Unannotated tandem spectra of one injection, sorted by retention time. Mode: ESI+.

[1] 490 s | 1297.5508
MZ: [145.076, 163.083, 164.086, 289.147, 325.164, 326.173, 359.133, 390.150, 487.236, 488.241, 515.343, 650.346, 904.619, 1054.304]
RelativeIntensity: [0.10, 0.17, 0.05, 0.08, 1.00, 0.30, 0.05, 0.05, 0.07, 0.06, 0.05, 0.04, 0.05, 0.04]

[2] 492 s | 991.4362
MZ: [127.058, 145.078, 146.078, 163.087, 164.086, 241.111, 289.142, 290.141, 325.166, 326.174, 327.182, 379.275, 487.248, 488.255]
RelativeIntensity: [0.06, 0.09, 0.04, 0.37, 0.06, 0.04, 0.08, 0.06, 1.00, 0.15, 0.05, 0.04, 0.17, 0.04]

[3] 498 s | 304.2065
MZ: [110.089, 120.098, 127.106, 129.121, 171.103, 172.138, 175.114, 200.140, 217.169, 218.172, 244.182, 245.168, 246.171, 287.196]
RelativeIntensity: [0.12, 0.22, 0.09, 0.09, 0.07, 0.07, 0.09, 0.20, 0.50, 0.07, 0.09, 1.00, 0.15, 0.11]

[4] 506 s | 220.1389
MZ: [95.063, 97.087, 98.041, 116.052, 124.094, 125.096, 130.112, 136.083, 142.113, 143.111, 159.095, 160.123, 184.128, 202.141]
RelativeIntensity: [0.18, 0.08, 0.32, 0.23, 1.00, 0.07, 0.09, 0.08, 0.24, 0.09, 0.12, 0.12, 0.15, 0.38]

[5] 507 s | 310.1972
MZ: [119.068, 120.102, 123.059, 130.069, 136.097, 147.066, 147.136, 165.081, 182.111, 209.161, 217.168, 226.192, 244.206, 248.127]
RelativeIntensity: [0.22, 0.17, 0.20, 0.16, 0.85, 0.28, 0.19, 1.00, 0.48, 0.16, 0.24, 0.19, 0.77, 0.22]

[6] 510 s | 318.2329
MZ: [112.067, 114.108, 120.097, 127.106, 128.126, 144.147, 156.104, 159.138, 160.141, 173.156, 187.142, 217.168, 263.180, 266.177]
RelativeIntensity: [0.11, 0.12, 0.11, 0.22, 0.04, 0.04, 0.05, 1.00, 0.04, 0.10, 0.06, 0.04, 0.14, 0.05]

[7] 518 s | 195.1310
MZ: [98.075, 98.127, 99.079, 107.068, 113.128, 114.034, 119.051, 123.112, 125.089, 137.114, 139.108, 141.088, 151.144, 193.089]
RelativeIntensity: [1.00, 0.08, 0.12, 0.10, 0.08, 0.06, 0.07, 0.05, 0.05, 0.05, 0.11, 0.15, 0.10, 0.05]

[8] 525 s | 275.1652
MZ: [120.100, 121.103, 130.083, 132.102, 133.104, 145.108, 178.112, 186.119, 201.172, 202.173, 229.166, 231.150, 259.148, 259.168]
RelativeIntensity: [1.00, 0.15, 0.15, 0.77, 0.15, 0.04, 0.10, 0.18, 0.06, 0.05, 0.06, 0.15, 0.05, 0.05]

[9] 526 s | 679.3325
MZ: [126.074, 138.076, 144.089, 148.083, 168.093, 173.123, 186.106, 204.120, 229.188, 243.172, 301.188, 326.258, 329.190, 476.265]
RelativeIntensity: [0.41, 1.00, 0.32, 0.25, 0.67, 0.17, 0.74, 0.74, 0.17, 0.23, 0.53, 0.23, 0.50, 0.26]

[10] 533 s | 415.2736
MZ: [159.117, 165.048, 170.086, 183.140, 183.176, 187.140, 188.099, 189.093, 189.118, 205.131, 229.154, 229.191, 302.198, 303.204]
RelativeIntensity: [0.30, 0.35, 0.50, 0.35, 0.22, 0.13, 0.34, 0.13, 0.53, 0.22, 0.17, 0.52, 1.00, 0.17]

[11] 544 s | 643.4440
MZ: [127.107, 136.085, 155.107, 171.105, 183.178, 211.179, 245.167, 284.181, 302.202, 342.292, 343.299, 348.125, 349.127, 512.368]
RelativeIntensity: [0.25, 1.00, 0.38, 0.13, 0.80, 0.65, 0.15, 0.22, 0.24, 0.85, 0.16, 0.95, 0.21, 0.12]

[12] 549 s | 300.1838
MZ: [113.049, 129.086, 141.089, 141.125, 142.113, 142.132, 152.099, 169.122, 197.161, 198.164, 211.143, 212.140, 247.134, 298.157]
RelativeIntensity: [0.11, 0.10, 0.11, 0.24, 0.08, 0.08, 0.10, 0.12, 1.00, 0.10, 0.32, 0.10, 0.08, 0.13]

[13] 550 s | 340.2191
MZ: [116.089, 136.086, 181.125, 182.128, 183.136, 183.174, 197.159, 208.091, 209.126, 210.130, 211.172, 229.195]
RelativeIntensity: [0.04, 0.04, 1.00, 0.11, 0.03, 0.04, 0.06, 0.03, 0.37, 0.06, 0.04, 0.11]

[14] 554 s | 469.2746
MZ: [102.071, 132.122, 136.097, 181.125, 195.180, 197.159, 199.142, 207.129, 209.122, 243.174, 244.175, 245.172, 338.188, 358.253]
RelativeIntensity: [0.18, 0.28, 0.12, 0.90, 0.10, 1.00, 0.12, 0.11, 0.71, 0.64, 0.10, 0.22, 0.17, 0.12]

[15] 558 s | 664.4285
MZ: [147.099, 169.161, 197.160, 212.138, 227.134, 229.191, 244.169, 245.171, 322.228, 326.258, 348.124, 469.294, 515.174, 622.127]
RelativeIntensity: [0.17, 0.17, 0.06, 0.06, 0.07, 0.19, 1.00, 0.20, 0.13, 0.11, 0.09, 0.06, 0.07, 0.07]

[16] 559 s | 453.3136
MZ: [120.098, 132.123, 136.079, 150.083, 166.109, 185.080, 192.134, 197.156, 198.157, 211.179, 212.179, 243.176, 244.055, 245.162]
RelativeIntensity: [0.12, 0.16, 0.05, 0.06, 0.09, 0.07, 0.05, 0.15, 0.07, 1.00, 0.24, 0.12, 0.06, 0.07]

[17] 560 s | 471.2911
MZ: [102.107, 130.068, 136.082, 148.085, 155.144, 183.140, 197.159, 199.134, 201.152, 211.147, 213.119, 245.155, 247.167, 249.145]
RelativeIntensity: [0.21, 0.29, 0.34, 0.66, 0.32, 0.20, 1.00, 0.16, 0.23, 0.41, 0.21, 0.35, 0.48, 0.20]

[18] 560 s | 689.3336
MZ: [136.083, 137.082, 165.020, 279.139, 348.125, 349.129, 686.459, 687.452]
RelativeIntensity: [0.69, 0.05, 0.04, 0.03, 1.00, 0.15, 0.05, 0.04]

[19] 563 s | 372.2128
MZ: [102.068, 113.085, 116.088, 129.087, 130.072, 136.085, 141.087, 148.083, 162.065, 169.081, 197.162, 198.165, 225.158, 347.272]
RelativeIntensity: [0.16, 0.10, 0.15, 0.17, 0.46, 0.10, 0.12, 0.56, 0.09, 0.08, 1.00, 0.18, 0.10, 0.09]

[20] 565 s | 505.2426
MZ: [102.070, 120.100, 136.095, 202.118, 219.117, 231.135, 232.135, 247.150, 279.176, 280.186, 301.138, 444.417]
RelativeIntensity: [0.03, 0.04, 0.12, 0.05, 0.03, 1.00, 0.13, 0.15, 0.04, 0.04, 0.03, 0.03]

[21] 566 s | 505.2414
MZ: [130.069, 136.096, 165.021, 166.149, 202.123, 213.115, 231.135, 232.137, 243.123, 247.145, 265.113, 275.143, 279.175, 334.222]
RelativeIntensity: [0.05, 0.27, 0.07, 0.11, 0.05, 0.08, 1.00, 0.30, 0.09, 0.18, 0.08, 0.07, 0.08, 0.06]

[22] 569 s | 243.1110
MZ: [103.073, 120.100, 130.084, 145.099, 154.093, 157.087, 170.098, 172.114, 173.117, 198.097, 199.104, 200.111, 216.112, 217.119]
RelativeIntensity: [0.05, 0.05, 0.12, 0.15, 0.04, 0.05, 0.23, 1.00, 0.08, 0.78, 0.08, 0.11, 0.75, 0.12]

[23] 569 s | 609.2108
MZ: [136.084, 471.213, 499.211, 500.210, 517.219, 527.211, 528.211, 543.222, 544.230, 545.224, 546.227, 547.226, 563.236, 564.234]
RelativeIntensity: [0.09, 0.09, 0.43, 0.15, 0.31, 0.72, 0.24, 0.09, 0.12, 1.00, 0.27, 0.12, 0.51, 0.11]

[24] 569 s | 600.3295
MZ: [102.071, 136.081, 150.081, 181.125, 197.160, 198.161, 209.124, 215.173, 227.142, 263.183, 310.187, 338.188, 339.195, 423.289]
RelativeIntensity: [0.32, 0.26, 0.17, 0.55, 0.80, 0.16, 0.90, 0.39, 0.15, 0.19, 0.22, 1.00, 0.29, 0.30]

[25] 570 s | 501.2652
MZ: [102.071, 130.068, 148.084, 167.105, 195.106, 197.159, 198.163, 213.120, 225.159, 226.156, 241.118, 242.127, 259.137, 260.135]
RelativeIntensity: [0.31, 0.64, 0.36, 0.24, 0.17, 1.00, 0.17, 0.22, 0.29, 0.14, 0.56, 0.16, 0.54, 0.15]

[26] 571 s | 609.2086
MZ: [471.208, 499.212, 500.215, 517.224, 518.224, 526.210, 527.211, 528.216, 544.227, 545.223, 546.227, 547.224, 563.236, 564.240]
RelativeIntensity: [0.10, 0.41, 0.14, 0.32, 0.13, 0.10, 0.78, 0.22, 0.10, 1.00, 0.36, 0.13, 0.53, 0.19]

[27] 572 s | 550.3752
MZ: [116.089, 126.073, 136.085, 183.180, 197.159, 209.126, 211.180, 229.191, 230.198, 239.177, 294.231, 322.225, 326.261, 327.261]
RelativeIntensity: [0.06, 0.08, 0.06, 0.17, 0.10, 0.05, 0.12, 1.00, 0.09, 0.14, 0.05, 0.18, 0.72, 0.18]

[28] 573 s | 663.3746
MZ: [159.114, 245.150, 308.207, 352.257, 400.180, 493.284, 550.318, 560.375, 561.381, 562.372, 588.359, 606.385, 607.393, 622.120]
RelativeIntensity: [0.17, 0.13, 0.20, 0.10, 0.10, 0.39, 0.29, 1.00, 0.20, 0.10, 0.10, 0.38, 0.10, 0.12]

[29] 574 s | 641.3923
MZ: [120.099, 183.178, 184.180, 209.128, 211.177, 229.188, 245.169, 286.221, 330.266, 425.287, 433.313, 453.290, 538.389, 566.395]
RelativeIntensity: [0.72, 1.00, 0.20, 0.12, 0.35, 0.25, 0.15, 0.47, 0.35, 0.22, 0.17, 0.14, 0.21, 0.13]

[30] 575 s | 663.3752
MZ: [120.099, 136.085, 201.152, 229.191, 245.153, 348.131, 419.242, 493.281, 547.374, 560.372, 606.391, 607.379, 608.381, 622.120]
RelativeIntensity: [0.28, 0.81, 0.30, 0.24, 0.83, 0.47, 0.24, 0.36, 0.30, 1.00, 0.65, 0.30, 0.24, 0.68]

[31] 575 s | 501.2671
MZ: [102.072, 130.068, 148.083, 173.153, 197.159, 201.158, 211.144, 213.121, 228.135, 241.123, 259.134, 296.210, 299.145, 342.247]
RelativeIntensity: [0.26, 0.23, 0.26, 0.22, 1.00, 0.36, 0.11, 0.16, 0.12, 0.45, 0.43, 0.10, 0.13, 0.12]

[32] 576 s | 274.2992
MZ: [100.090, 106.103, 107.069, 128.132, 132.097, 135.113, 163.086, 169.132, 184.147, 199.096, 207.203, 230.287, 256.302, 272.300]
RelativeIntensity: [0.16, 0.51, 0.16, 0.16, 0.14, 0.18, 0.22, 0.15, 0.15, 0.15, 0.15, 0.20, 1.00, 0.16]

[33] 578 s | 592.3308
MZ: [136.089, 188.097, 198.115, 199.142, 258.144, 316.178, 330.197, 348.128, 348.209, 382.228, 383.268, 428.245, 445.276, 446.277]
RelativeIntensity: [0.15, 0.21, 0.17, 0.14, 0.21, 0.18, 0.14, 0.18, 0.24, 0.30, 0.15, 0.16, 1.00, 0.23]

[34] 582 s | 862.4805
MZ: [169.161, 197.157, 263.180, 264.184, 326.224, 372.214, 373.220, 374.227, 392.238, 443.300, 471.297, 472.304, 588.395, 600.359]
RelativeIntensity: [0.18, 0.16, 1.00, 0.17, 0.66, 0.30, 0.14, 0.10, 0.10, 0.23, 0.22, 0.12, 0.18, 0.20]

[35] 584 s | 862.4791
MZ: [166.110, 169.161, 197.161, 209.124, 263.180, 264.186, 298.224, 326.223, 372.213, 443.298, 471.300, 472.298, 588.410, 600.359]
RelativeIntensity: [0.07, 0.29, 0.12, 0.09, 1.00, 0.16, 0.09, 0.64, 0.37, 0.29, 0.33, 0.07, 0.13, 0.21]

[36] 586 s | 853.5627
MZ: [183.178, 211.179, 231.205, 266.156, 324.280, 385.249, 386.254, 413.248, 414.254, 441.373, 510.318, 595.410, 623.419, 624.429]
RelativeIntensity: [1.00, 0.48, 0.22, 0.35, 0.24, 0.75, 0.25, 0.74, 0.25, 0.36, 0.34, 0.35, 0.66, 0.22]

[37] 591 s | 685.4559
MZ: [229.190, 263.183, 326.180, 328.162, 328.180, 358.198, 360.250, 361.259, 461.347, 475.334, 572.398, 573.404, 622.129, 683.494]
RelativeIntensity: [0.28, 0.34, 0.26, 0.18, 0.30, 0.22, 0.57, 0.18, 0.22, 0.25, 1.00, 0.40, 0.32, 0.18]

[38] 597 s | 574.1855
MZ: [96.096, 136.082, 137.082, 150.098, 227.100, 266.981, 313.323, 315.178, 327.216, 330.113, 402.155, 446.293, 529.354, 572.121]
RelativeIntensity: [0.06, 1.00, 0.08, 0.06, 0.09, 0.07, 0.06, 0.10, 0.09, 0.11, 0.07, 0.06, 0.07, 0.07]

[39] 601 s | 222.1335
MZ: [103.072, 115.072, 120.098, 120.133, 132.102, 148.099, 163.088, 169.062, 176.095, 181.004, 191.034, 196.128, 207.064, 209.046]
RelativeIntensity: [0.31, 0.21, 0.83, 0.26, 0.19, 0.22, 0.26, 0.54, 0.20, 0.19, 0.42, 0.19, 1.00, 0.79]

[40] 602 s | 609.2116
MZ: [135.099, 209.154, 471.214, 499.209, 500.203, 517.223, 519.218, 527.208, 528.210, 545.225, 546.224, 547.223, 563.235, 564.236]
RelativeIntensity: [0.15, 0.21, 0.19, 0.33, 0.16, 0.43, 0.16, 0.77, 0.20, 1.00, 0.30, 0.15, 0.43, 0.21]

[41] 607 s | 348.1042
MZ: [97.084, 105.089, 120.097, 126.074, 136.083, 151.099, 165.017, 187.112, 205.106, 207.176, 215.030, 255.156, 257.130, 277.214]
RelativeIntensity: [0.11, 0.09, 0.10, 0.08, 1.00, 0.10, 0.25, 0.10, 0.10, 0.09, 0.08, 0.10, 0.10, 0.09]

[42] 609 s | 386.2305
MZ: [100.093, 128.127, 146.048, 154.184, 172.198, 189.110, 196.200, 208.062, 211.190, 214.215, 238.176, 252.106, 266.226, 300.056]
RelativeIntensity: [0.11, 0.09, 0.09, 0.25, 0.22, 0.09, 0.11, 0.08, 0.09, 1.00, 0.09, 0.12, 0.09, 0.08]

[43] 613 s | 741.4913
MZ: [120.102, 227.154, 229.188, 245.131, 255.155, 256.158, 283.151, 284.160, 380.221, 381.222, 465.317, 493.322, 536.288, 739.418]
RelativeIntensity: [0.11, 0.17, 0.13, 0.10, 0.62, 0.17, 1.00, 0.15, 0.62, 0.29, 0.15, 0.33, 0.10, 0.10]

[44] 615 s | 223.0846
MZ: [121.086, 136.137, 137.092, 145.087, 178.114, 181.160, 191.033, 192.029, 193.056, 207.065, 208.068, 209.042, 209.133, 210.046]
RelativeIntensity: [0.14, 0.13, 0.14, 0.13, 0.17, 0.15, 0.48, 0.20, 0.14, 1.00, 0.21, 0.61, 0.13, 0.26]

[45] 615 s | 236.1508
MZ: [102.062, 103.071, 120.100, 121.102, 124.035, 131.063, 149.088, 159.028, 166.113, 167.115, 181.125, 190.064, 191.190, 234.041]
RelativeIntensity: [0.06, 0.16, 1.00, 0.14, 0.05, 0.06, 0.05, 0.05, 0.05, 0.11, 0.10, 0.07, 0.05, 0.06]

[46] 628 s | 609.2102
MZ: [350.188, 499.211, 500.207, 517.220, 527.207, 528.215, 529.207, 544.212, 545.224, 546.222, 547.227, 563.239, 564.236, 565.232]
RelativeIntensity: [0.13, 0.29, 0.28, 0.40, 0.88, 0.15, 0.13, 0.13, 1.00, 0.33, 0.19, 0.61, 0.22, 0.15]

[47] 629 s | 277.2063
MZ: [113.152, 147.140, 159.108, 171.143, 178.162, 179.134, 181.130, 185.150, 205.120, 219.173, 235.206, 236.213, 251.125, 275.320]
RelativeIntensity: [0.05, 0.09, 0.04, 0.04, 0.04, 0.13, 0.05, 0.04, 0.04, 0.09, 1.00, 0.17, 0.07, 0.04]

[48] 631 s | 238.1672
MZ: [108.100, 109.108, 120.032, 136.132, 137.116, 144.104, 148.099, 178.150, 178.198, 179.152, 185.073, 190.084, 207.849, 222.037]
RelativeIntensity: [0.06, 0.06, 0.06, 0.05, 0.08, 0.06, 0.10, 1.00, 0.07, 0.19, 0.06, 0.06, 0.06, 0.06]

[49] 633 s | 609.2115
MZ: [297.210, 333.216, 361.193, 471.200, 473.226, 499.210, 500.213, 517.227, 527.208, 528.209, 543.224, 545.220, 546.221, 563.232]
RelativeIntensity: [0.20, 0.40, 0.13, 0.13, 0.13, 0.56, 0.14, 0.19, 0.45, 0.15, 0.13, 1.00, 0.29, 0.43]

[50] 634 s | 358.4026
MZ: [144.062, 148.089, 159.134, 163.056, 168.209, 189.102, 229.094, 267.107, 286.148, 312.094, 322.396, 340.411, 341.415]
RelativeIntensity: [0.03, 0.03, 0.03, 0.03, 0.03, 0.03, 0.04, 0.03, 0.05, 0.03, 0.11, 1.00, 0.19]

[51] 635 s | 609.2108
MZ: [297.211, 499.158, 499.205, 500.213, 517.212, 527.208, 543.222, 545.222, 546.216, 547.221, 561.238, 563.238, 564.228, 607.281]
RelativeIntensity: [0.29, 0.18, 0.49, 0.17, 0.16, 0.67, 0.26, 1.00, 0.27, 0.13, 0.14, 0.28, 0.26, 0.13]

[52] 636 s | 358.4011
MZ: [95.099, 97.117, 109.119, 132.076, 156.107, 164.060, 211.121, 252.303, 285.159, 296.369, 311.260, 322.395, 340.411, 341.414]
RelativeIntensity: [0.04, 0.06, 0.08, 0.05, 0.06, 0.04, 0.04, 0.04, 0.04, 0.05, 0.04, 0.15, 1.00, 0.20]

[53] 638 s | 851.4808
MZ: [135.137, 188.123, 206.131, 218.121, 220.073, 268.098, 283.304, 304.129, 437.261, 438.262, 464.153, 549.578, 550.580, 768.651]
RelativeIntensity: [0.03, 0.06, 0.04, 0.04, 0.07, 0.03, 0.03, 0.05, 1.00, 0.24, 0.04, 0.41, 0.09, 0.05]

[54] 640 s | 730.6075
MZ: [97.120, 110.125, 265.294, 288.209, 294.319, 321.347, 339.341, 385.258, 468.266, 589.614, 590.615, 591.632, 649.881, 727.423]
RelativeIntensity: [0.07, 0.08, 0.18, 0.08, 0.11, 0.07, 0.09, 0.08, 0.07, 1.00, 0.44, 0.28, 0.06, 0.09]

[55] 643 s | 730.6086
MZ: [107.100, 124.133, 191.132, 247.278, 251.276, 293.188, 308.351, 309.347, 355.372, 358.246, 589.616, 590.614, 591.621, 592.624]
RelativeIntensity: [0.08, 0.06, 0.06, 0.10, 0.06, 0.06, 0.06, 0.07, 0.06, 0.06, 1.00, 0.44, 0.23, 0.11]

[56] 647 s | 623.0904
MZ: [289.987, 290.973, 332.003, 352.018, 394.034, 414.042, 416.038, 456.058, 458.053, 476.067, 478.064, 540.091, 541.094, 558.107]
RelativeIntensity: [0.07, 0.07, 0.13, 0.10, 0.21, 0.19, 0.13, 0.16, 0.07, 0.22, 0.32, 1.00, 0.15, 0.25]

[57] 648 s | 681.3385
MZ: [249.121, 251.174, 265.160, 337.181, 341.239, 537.596, 589.351, 591.368, 592.367, 622.127, 635.364, 677.589, 678.559, 679.559]
RelativeIntensity: [0.32, 0.26, 0.23, 0.35, 0.24, 0.24, 0.28, 1.00, 0.23, 0.27, 0.28, 0.30, 0.25, 0.45]

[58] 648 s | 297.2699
MZ: [120.106, 151.101, 187.102, 225.078, 244.217, 265.063, 266.072, 267.042, 268.040, 281.085, 281.220, 282.092, 283.075, 284.073]
RelativeIntensity: [0.14, 0.14, 0.18, 0.30, 0.15, 0.41, 0.27, 0.41, 0.21, 0.30, 0.14, 0.22, 1.00, 0.40]

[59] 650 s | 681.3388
MZ: [169.162, 223.135, 245.126, 319.097, 367.274, 384.245, 393.265, 537.573, 538.590, 589.364, 591.374, 592.381, 679.475, 679.561]
RelativeIntensity: [0.35, 0.36, 0.34, 0.33, 0.47, 0.47, 0.34, 1.00, 0.35, 0.36, 0.64, 0.57, 0.43, 0.37]

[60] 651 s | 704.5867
MZ: [121.117, 137.152, 193.150, 280.305, 313.315, 335.205, 368.449, 385.238, 414.190, 561.572, 562.574, 563.593, 564.592, 565.611]
RelativeIntensity: [0.19, 0.06, 0.10, 0.08, 0.11, 0.06, 0.07, 0.07, 0.06, 0.10, 0.06, 1.00, 0.37, 0.18]

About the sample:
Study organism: Colostethus panamansis
Acquired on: maXis
Medium: R2A broth
Setting: ventral skin
Extract: ethyl acetate
Title: 3D molecular cartography of the Panamanian rocket frog Colostethus panamansis (Dendrobatidae)
Accession: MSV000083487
